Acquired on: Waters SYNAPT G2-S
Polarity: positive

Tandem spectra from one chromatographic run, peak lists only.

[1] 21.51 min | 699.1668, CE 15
strong (>30%): 149.0241 193.0489 577.1253 699.1570 561.3702 121.0281 699.1755
medium (5-30%): 341.0662 577.1356 561.3842 493.1945 562.3752 221.0784 237.0750 630.8013 117.0683 325.0646 665.1819 112.8952 485.5215 281.0983 621.1484

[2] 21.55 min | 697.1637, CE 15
strong (>30%): 697.1666
medium (5-30%): 311.2978 311.2889 193.0507 681.1886 561.3696 112.8991 605.0573 112.8949 456.2968 523.3983 562.3896
weak (<5%): 619.1230 341.0645 399.1029 267.1990 221.0864 341.0550 543.7726 442.2329 561.4013 165.0901

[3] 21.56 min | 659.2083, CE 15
strong (>30%): 149.0233 193.0491 659.2096
medium (5-30%): 341.0660 121.0284 385.0905 150.0258 109.1011 301.1436 533.1057 257.1162 194.0524
weak (<5%): 237.0721 342.0659 533.1157 493.1876 239.1014

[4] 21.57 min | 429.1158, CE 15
strong (>30%): 149.0236 193.0498 385.0890 429.1159 341.0646
medium (5-30%): 237.0725 121.0286 237.0790 150.0276 342.0714 386.0933 194.0546 311.2928 297.0401
weak (<5%): 387.0976 238.0816 313.0678 341.0170 386.1015 238.0735 324.9842 313.0758

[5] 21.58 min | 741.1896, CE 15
strong (>30%): 149.0224 193.0485 741.1920 193.0532 109.1016
medium (5-30%): 121.0285 467.1676 341.0630 257.1123 195.0555 423.1340 150.0269 577.1370 301.1471 319.1584 449.1508 424.1342 514.4291 237.1429 257.1232 532.2347 194.0528

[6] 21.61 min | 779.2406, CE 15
strong (>30%): 779.2422
medium (5-30%): 613.2201
weak (<5%): 163.0408 618.9474 744.0561 193.0462 227.7626 281.0998 257.1198 400.3114 702.8862 471.6615 472.8045 721.1469 111.0790 492.0919 511.1976 690.6522 588.0114 691.0536 281.2473 618.6332

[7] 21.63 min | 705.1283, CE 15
strong (>30%): 705.1272
medium (5-30%): 149.0237 237.0754 193.0495 578.1417 109.1014
weak (<5%): 207.0683 194.0518 150.0280 385.0921 386.0904 577.1259 341.0692 193.0395 207.0606 578.1314 121.0319 541.1283 528.6787 333.1709 334.1713 341.0525

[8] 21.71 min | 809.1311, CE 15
strong (>30%): 809.1343
medium (5-30%): 807.1339 149.0228 577.1265 237.0729 491.0339 193.0457 193.0504 429.1135 495.3201 807.1077
weak (<5%): 399.1158 235.0597 149.0601 676.2270 807.2858 136.0777 684.9159 473.1405 565.5056 705.2709 349.2943

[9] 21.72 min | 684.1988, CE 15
strong (>30%): 341.0163 429.0856 221.0836 207.0310 355.0674 266.9970
medium (5-30%): 342.0167 281.0494 343.0125 430.0859 147.0664 400.9803 267.9962 356.0694 324.9844 222.0845 431.0819 684.2023 281.0430 342.0254 225.0420
weak (<5%): 109.1018

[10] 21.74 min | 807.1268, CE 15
strong (>30%): 807.1267
weak (<5%): 221.2422 149.0265 560.3203 730.0179 557.1157 320.3996 361.8705 385.0823 277.8073 533.1099 734.1689 736.7813 326.6824 280.9561 146.0140 638.1681 790.1439 103.9341 439.4393 713.4606 795.3083

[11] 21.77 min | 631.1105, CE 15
strong (>30%): 631.1091
medium (5-30%): 149.0246 207.0624
weak (<5%): 341.0648 241.2993 483.0447 495.9617 544.9171 529.4295 171.0426 285.0055 193.0483 614.4838 130.0823 502.3126 593.8009 353.9988 226.0189 259.1579 567.6219 301.1447 370.6802

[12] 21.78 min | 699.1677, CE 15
strong (>30%): 149.0236 699.1689 577.1304 193.0478 561.3893 385.0918 561.3615 237.0757
medium (5-30%): 341.0645 325.0707 225.2246 562.4009 621.1567 112.8968 121.0295 123.9418 377.1520 109.1008 301.1371 312.2983 632.7870 577.1458

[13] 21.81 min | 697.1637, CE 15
strong (>30%): 697.1602
medium (5-30%): 237.0745 311.2977 341.0655 561.3702 131.9572 312.2976 561.3844 370.7552 427.2818 429.1214 311.2908 585.2612
weak (<5%): 149.0242 429.1105 694.4066 523.4688 581.6044 644.4557 695.2805 313.3014 378.4143

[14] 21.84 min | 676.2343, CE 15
strong (>30%): 659.2080 149.0235 193.0497 385.0906 301.1421 341.0643 660.2117
medium (5-30%): 533.1056 257.1155 109.1012 121.0286 493.1847 641.1926 150.0266 661.2144 302.1450 386.0908 194.0525 642.1996 534.1057 342.0706 493.1763

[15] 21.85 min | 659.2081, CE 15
strong (>30%): 149.0232 659.2076 193.0481
medium (5-30%): 341.0665 385.0896 121.0283 109.1017 533.1030 301.1404 237.0738 257.1172 194.0519 493.1783 150.0266
weak (<5%): 534.1143 386.0891 342.0621 121.0242 342.0694 301.1500 534.1009 122.0324

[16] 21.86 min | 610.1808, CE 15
strong (>30%): 355.0678 266.9969 281.0521 356.0680 221.0820
medium (5-30%): 147.0650 355.0762 357.0676 267.9991 400.9783 282.0505 221.0876 268.9943 265.0199 401.9817 326.9609 222.0842 283.0459 285.0077 473.3263 326.9715 149.0425

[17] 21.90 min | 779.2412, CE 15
strong (>30%): 779.2412
medium (5-30%): 237.0733 193.0466
weak (<5%): 149.0246 732.3461 646.4933 508.4488 617.4537 644.5817 632.3852 759.4861 478.7744 594.5072 704.9939 533.3984 634.0709 667.2638 621.1442 163.0380 281.1317 317.6546 447.0992

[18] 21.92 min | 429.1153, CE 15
strong (>30%): 149.0232 193.0488 429.1167 385.0894 341.0649
medium (5-30%): 237.0749 121.0284 194.0540 150.0272 311.2930
weak (<5%): 313.0644 386.0858 326.9647 238.0750 342.0662 147.0666 386.0953 341.0222 387.0963 269.0398

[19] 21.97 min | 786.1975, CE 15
strong (>30%): 193.0490 769.1715 149.0235 770.1768
medium (5-30%): 194.0530 341.0657 121.0291 771.1730
weak (<5%): 385.0919 150.0264 771.1880 237.0736

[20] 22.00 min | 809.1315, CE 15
strong (>30%): 809.1382 149.0237 193.0488 807.1099 237.0754
medium (5-30%): 281.2402 150.1349 512.3344 578.0732 311.2983 694.6490 807.2819 589.5187 171.0426 115.0763 589.8908 620.5752 683.5307 807.1414 402.7713 578.1414 745.4946

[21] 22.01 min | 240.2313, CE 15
strong (>30%): 240.2327
medium (5-30%): 170.0970 225.8101 126.1330 127.0505 185.0824 155.0847 227.2373 153.0709 136.0710 156.9648 178.0490 113.1061 224.2114 180.0901 180.1767 184.0400 184.1145 110.1057 190.0597 198.0869 141.0923

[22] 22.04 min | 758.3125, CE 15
strong (>30%): 281.0508 741.2864 149.0236 193.0484 341.0160 301.1429 467.1673 147.0660
medium (5-30%): 221.0830 282.0507 742.2913 283.0461 326.9648 341.0642 355.0668 207.0325 266.9974 342.0173 503.1028 257.1155 415.0378 121.0288

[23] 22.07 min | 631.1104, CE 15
strong (>30%): 631.1109
medium (5-30%): 163.0397 237.0735
weak (<5%): 193.0467 610.0756 469.2928 213.1267 252.2334 592.9159 114.8904 353.0394 470.4455 399.1118 325.1141 149.0245 149.0632 521.9838 605.1959 207.0646 367.1207 475.4849 629.3608

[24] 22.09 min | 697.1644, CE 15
strong (>30%): 697.1626
medium (5-30%): 311.2936 312.3015 193.0464 561.3744 325.0563 121.0266
weak (<5%): 346.0607 347.8090 426.9240 200.0789 149.0231 299.8907 528.9696 114.8940 479.7246 429.1269 239.9753 315.8922 430.0419 690.1174 621.1713

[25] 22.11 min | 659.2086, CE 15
strong (>30%): 149.0238 193.0493 659.2089 341.0646
medium (5-30%): 121.0293 533.1035 150.0289 301.1428 385.0837 342.0670 257.1169 385.0943
weak (<5%): 194.0523 109.0997 386.0963 534.1085 194.0566 109.1042 150.0230 177.0559 257.1113 237.0797

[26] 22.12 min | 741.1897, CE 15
strong (>30%): 149.0234 741.1929 193.0485
medium (5-30%): 109.1012 341.0569 341.0658 467.1666 723.2866 355.2273 423.1424 257.1177 320.1592 674.7763 238.2688 121.0265 237.0708 302.1392 150.0255
weak (<5%): 109.0659 315.7885 583.1289 301.1423

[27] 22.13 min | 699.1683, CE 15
strong (>30%): 149.0221 699.1708 121.0291 578.1407 577.1399 193.0471 561.3705 430.1108 123.9404 385.0887
medium (5-30%): 429.1094 589.9729 341.0573 346.1346 533.1119 341.0667 311.2899 301.1343 659.3821 193.0540 112.8969 561.4091

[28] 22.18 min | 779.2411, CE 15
strong (>30%): 779.2490 779.2333
medium (5-30%): 207.0607 149.0232 163.0409 112.8929 460.2099 656.5932
weak (<5%): 355.0873 219.0557 605.7383 107.0859 123.9374 207.0681 776.2036 197.0650 385.0934 496.3867 669.3046 257.1178 429.8292 483.7552

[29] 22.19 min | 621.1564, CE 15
strong (>30%): 149.0234 621.1580 193.0488 577.1277
medium (5-30%): 237.0738 578.1342 341.0656 121.0273 385.0913 194.0514 385.0833 150.0278 429.1162
weak (<5%): 147.0456 533.0988 430.1257 121.0309 238.0783 191.0667 430.1138 325.0662

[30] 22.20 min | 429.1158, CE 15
strong (>30%): 149.0235 193.0489 429.1151
medium (5-30%): 121.0285 237.0748 385.0854 341.0683 385.0938 341.0596 313.0685 386.0907 150.0285 311.2903
weak (<5%): 342.0687 297.0391 325.0703 325.3241 386.1017 194.0491 122.0785 325.3326

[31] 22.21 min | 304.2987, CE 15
strong (>30%): 212.2359 304.2970
medium (5-30%): 272.1643 262.1804 290.1758 107.0716 187.1228 112.1152 242.1203 125.0750 272.0924 265.0194 290.1691 250.9680 263.1757 178.9613 181.0105 214.1215 232.1316 188.1074 200.1202 180.7960

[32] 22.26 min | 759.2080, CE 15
strong (>30%): 281.0499 741.2863 193.0501 149.0234 147.0661 341.0160 221.0831 301.1416 282.0502
medium (5-30%): 742.2889 326.9608 342.0183 207.0312 759.2105 193.0462 109.1016 149.0278 415.0316 467.1696 257.1173 283.0463 743.2811

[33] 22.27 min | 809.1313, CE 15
strong (>30%): 809.1330 193.0497
medium (5-30%): 237.0753 149.0228 807.1324 537.4805 301.1423 326.9449 550.4968 807.2757 561.1154 121.0243 219.2396 675.2362 644.0816 659.2233 668.1901 700.6315 216.0379 499.3334 793.4665
weak (<5%): 182.1562

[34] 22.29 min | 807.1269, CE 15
strong (>30%): 807.1274
weak (<5%): 237.0755 149.0226 426.0056 751.8323 234.0068 561.5709 578.4148 302.7113 253.1456 512.7832 361.8204 417.9834 112.8954 534.3542 725.2089 678.2731 147.9792 184.1911 369.1805 722.2113 743.5113

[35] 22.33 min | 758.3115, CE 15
strong (>30%): 281.0498 149.0230 341.0164 193.0484 741.2850 301.1408 221.0836
medium (5-30%): 282.0503 355.0689 147.0659 341.0640 467.1679 207.0327 415.0374 326.9648 742.2899 342.0161 109.1016 343.0132 449.1595 121.0291 429.0787

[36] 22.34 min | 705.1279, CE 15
strong (>30%): 705.1251
medium (5-30%): 149.0239 193.0501 385.0865 237.0699 207.0647 237.0794
weak (<5%): 194.0547 481.1824 578.1422 342.0677 494.1828 150.0278 386.0903 121.0269 121.0310 258.1210 677.5681 578.1309 343.0788 579.1473 579.1260

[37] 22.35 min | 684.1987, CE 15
strong (>30%): 341.0163 429.0871 355.0683
medium (5-30%): 266.9987 207.0319 221.0835 281.0515 147.0661 342.0167 400.9815 431.0850 343.0158 342.0242 359.0256 324.9854 356.0708 149.0433 430.0830 684.1980 208.0343 149.0234 222.0825

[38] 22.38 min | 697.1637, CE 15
strong (>30%): 697.1591
medium (5-30%): 311.2918 149.0249 684.0070 193.0445 223.2823 304.3592 561.4017 193.0517 598.2897 417.6711 554.9558 671.9888 626.1445 619.1104 111.8867 321.9928 394.0114 364.8003 644.7637 121.0746 533.5844

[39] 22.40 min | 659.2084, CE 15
strong (>30%): 149.0234 659.2095 193.0500
medium (5-30%): 341.0657 121.0287 385.0891 194.0523 237.0767 533.1060 301.1431 257.1136 534.1068
weak (<5%): 150.0288 342.0706 109.1014 386.0945 341.0541 121.0242 150.0229 325.0668 112.8966 467.1723

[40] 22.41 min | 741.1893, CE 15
strong (>30%): 149.0234 741.1821
medium (5-30%): 193.0514 121.0285 741.1981 193.0458 341.0674 109.1014 237.0790 302.1481 238.0777 297.0404 301.1385 301.1476 150.0288 682.1657 467.1695 131.0484 720.8448
weak (<5%): 575.2601 302.1530 603.5447

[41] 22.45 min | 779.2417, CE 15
strong (>30%): 779.2422
medium (5-30%): 341.0670
weak (<5%): 207.0622 703.2291 510.5520 607.9124 706.2195 658.1178 282.2267 671.1253 317.1403 395.1089 275.2453 282.2780 538.6497 414.0012 681.1880 687.8789 164.1082 651.1281 221.0760 306.1392

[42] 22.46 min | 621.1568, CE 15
strong (>30%): 621.1570 149.0233 193.0491 577.1282
medium (5-30%): 121.0286 385.0888 237.0758 341.0623 150.0270 578.1298 578.1439 386.0967
weak (<5%): 579.1420 194.0503 533.0993 325.0652 429.1148 430.1227 579.1299 177.0537 263.0911 326.0753

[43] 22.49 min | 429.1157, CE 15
strong (>30%): 149.0234 193.0491 341.0635 237.0745 385.0891 429.1148
medium (5-30%): 121.0285 311.2933 150.0272 386.0889 297.0408 194.0530 342.0727
weak (<5%): 238.0750 139.0372 325.0632 342.0587 219.0658 175.0383 313.0708 195.0538 324.9877

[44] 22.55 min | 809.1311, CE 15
strong (>30%): 809.1274
medium (5-30%): 807.1227 193.0510 807.2928 193.0459 237.0786 341.0605 807.5803
weak (<5%): 402.2699 613.8665 655.6434 149.0207 149.0256 457.1123 791.3870 114.8892 590.9158 234.9170 303.1201 726.5037 114.8952 232.9197

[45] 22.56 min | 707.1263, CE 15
strong (>30%): 707.1301
medium (5-30%): 193.0492 237.0742 207.0625 481.1856 341.0630
weak (<5%): 207.0668 112.8954 109.1032 289.1492 238.0796 385.0820 596.7922 482.1819 347.1773 163.0376 356.0682 455.0504 591.4963 431.6996 512.2059 691.6997

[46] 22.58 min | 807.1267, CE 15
strong (>30%): 807.1272
weak (<5%): 237.0750 236.0759 341.0697 314.9467 475.9047 802.5790 406.4006 169.0813 659.3400 526.6703 344.8035 385.0828 201.0336 373.8912 743.9886 279.7682 149.0605 593.6716 161.0543 490.2671 537.4832

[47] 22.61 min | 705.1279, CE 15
strong (>30%): 705.1273
medium (5-30%): 149.0240 207.0642 193.0514 341.0632
weak (<5%): 237.0740 578.1370 193.0456 150.0268 163.0421 194.0522 503.5813 577.1331 334.2100 358.3423 431.1157 385.0904 163.0336 135.0418 258.1283 511.1985 511.1851

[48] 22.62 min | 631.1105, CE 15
strong (>30%): 631.1037 631.1154
medium (5-30%): 398.0317 301.1418
weak (<5%): 112.8950 256.8173 509.2459 222.8736 135.0456 462.3761 591.1248 599.5933 146.9267 478.2943 236.2353 276.8503 421.9633 302.1546 597.5088 298.1638 174.1007 407.3002

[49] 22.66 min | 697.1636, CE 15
strong (>30%): 697.1651
medium (5-30%): 311.2923 561.3741 647.0241
weak (<5%): 193.0468 144.1647 398.2532 589.3224 135.0443 258.1594 617.2639 354.7997 528.4475 226.1898 115.8911 153.9431 567.1899 576.6558 162.9212 265.2424 331.3661 385.8759

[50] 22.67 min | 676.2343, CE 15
strong (>30%): 659.2084 149.0232 193.0489 385.0891 660.2108 301.1411 341.0642
medium (5-30%): 121.0284 533.1064 493.1812 257.1166 661.2144 194.0524 150.0274 641.1974 109.1017 386.0942 342.0697 642.2020
weak (<5%): 302.1438 494.1931 534.1118

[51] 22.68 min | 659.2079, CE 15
strong (>30%): 149.0232 659.2112 193.0482
medium (5-30%): 150.0265 385.0908 341.0591 237.0741 121.0281 533.1055 341.0676 325.0651 257.1164 194.0562 301.1403 109.1016
weak (<5%): 620.8200 342.0657 641.1950 139.0399 533.0917

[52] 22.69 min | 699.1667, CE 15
strong (>30%): 193.0530 561.3749 149.0224 577.1335 193.0451 699.1608 577.1174 430.1243 429.1179 355.0640
medium (5-30%): 121.0289 582.0324 538.6038 621.1556 341.0618 149.0287 244.7900 511.2014 237.0753 266.9916 343.2224 453.3404

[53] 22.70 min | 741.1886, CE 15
strong (>30%): 149.0234 193.0479 741.1942
medium (5-30%): 237.0751 301.1444 109.1007 341.0680 467.1631 341.0750 341.0600 343.0714 109.1046 617.1978 627.7772 449.1540 431.1406 319.1555 150.0290 342.0712 521.4645 302.1462 114.8940

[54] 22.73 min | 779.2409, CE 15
strong (>30%): 779.2404
medium (5-30%): 666.3268 193.0481
weak (<5%): 728.5961 207.0598 594.1868 163.0408 702.5822 204.1284 284.2834 694.0693 763.5509 332.1106 235.1616 571.2118 456.1298 547.0498 720.2791 128.0732 503.0187 697.7684 713.8701

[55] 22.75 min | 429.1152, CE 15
strong (>30%): 149.0235 193.0486 429.1161 385.0902
medium (5-30%): 237.0745 341.0646 121.0292 150.0260 313.0709 311.2929 386.0947 194.0528 341.0551 342.0694
weak (<5%): 281.0991 386.0851 194.0568 147.0654 238.0784 341.0170

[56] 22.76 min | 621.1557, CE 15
strong (>30%): 149.0231 621.1558 193.0481
medium (5-30%): 577.1352 385.0893 341.0640 577.1237 578.1309 237.0768 150.0250 121.0265 194.0520 121.0307
weak (<5%): 429.1156 325.0666 175.0383 177.0564 533.0994 151.0281 139.0403 386.0832 411.1046

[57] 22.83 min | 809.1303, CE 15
strong (>30%): 809.1357
medium (5-30%): 807.1318 382.2649 193.0471 615.0739 429.1134 341.0573 535.4753 193.0536 537.4845 803.7017 149.0279 240.2368 362.3028 121.0309 238.0764 237.0756 807.5969 338.0480 385.0858 510.4613 661.1213

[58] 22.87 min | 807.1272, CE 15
strong (>30%): 807.1268
weak (<5%): 193.0500 731.8167 509.8673 211.9247 230.0363 291.0534 105.0325 382.8523 215.0289 220.0845 301.1436 491.0773 387.8298 671.1465 710.4313 278.8227 521.3273 446.2463 535.4261 149.0248 384.9450

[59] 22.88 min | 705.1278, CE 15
strong (>30%): 705.1270
medium (5-30%): 193.0507 149.0237 237.0751 207.0647 341.0679
weak (<5%): 385.0917 194.0524 577.1360 578.1408 481.1813 325.0716 150.0273 399.2272 121.0285 432.7836 109.0994 533.2008 392.2383 374.2444 238.0820 577.1196

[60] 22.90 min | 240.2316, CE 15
strong (>30%): 240.2318
medium (5-30%): 126.0939 182.1188 180.1734 128.0970 211.1100 133.1001 159.1160 161.0822 156.0877 211.1316 180.0999 230.1826 121.0770 141.1384 172.1160 206.1899 211.1261 140.9720 209.1077 169.0604 182.0943

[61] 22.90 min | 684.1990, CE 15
strong (>30%): 341.0169 429.0849 221.0850 266.9981 207.0322
medium (5-30%): 342.0158 355.0694 343.0142 281.0504 324.9859 147.0660 430.0842 221.0791 431.0871 684.1935 400.9868 222.0820 400.9785 356.0662 356.0760 208.0334 282.0526

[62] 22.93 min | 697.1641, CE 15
strong (>30%): 697.1599
medium (5-30%): 149.0214 561.3707 681.1328 381.8720 385.0852 684.7138 603.2430 422.4213 311.2948 399.2091 430.6671 695.5135 561.3862 231.2541 373.3254 550.0341 503.5609 335.8358 520.7863 621.1546 399.2251

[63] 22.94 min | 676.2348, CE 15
strong (>30%): 659.2076 149.0235 193.0491 385.0898 660.2128 341.0635 301.1413
medium (5-30%): 641.1970 257.1163 533.1068 121.0287 109.1006 386.0949 493.1809 150.0273 302.1444 661.2100 194.0520 642.1999
weak (<5%): 534.1049 661.2251 313.0664
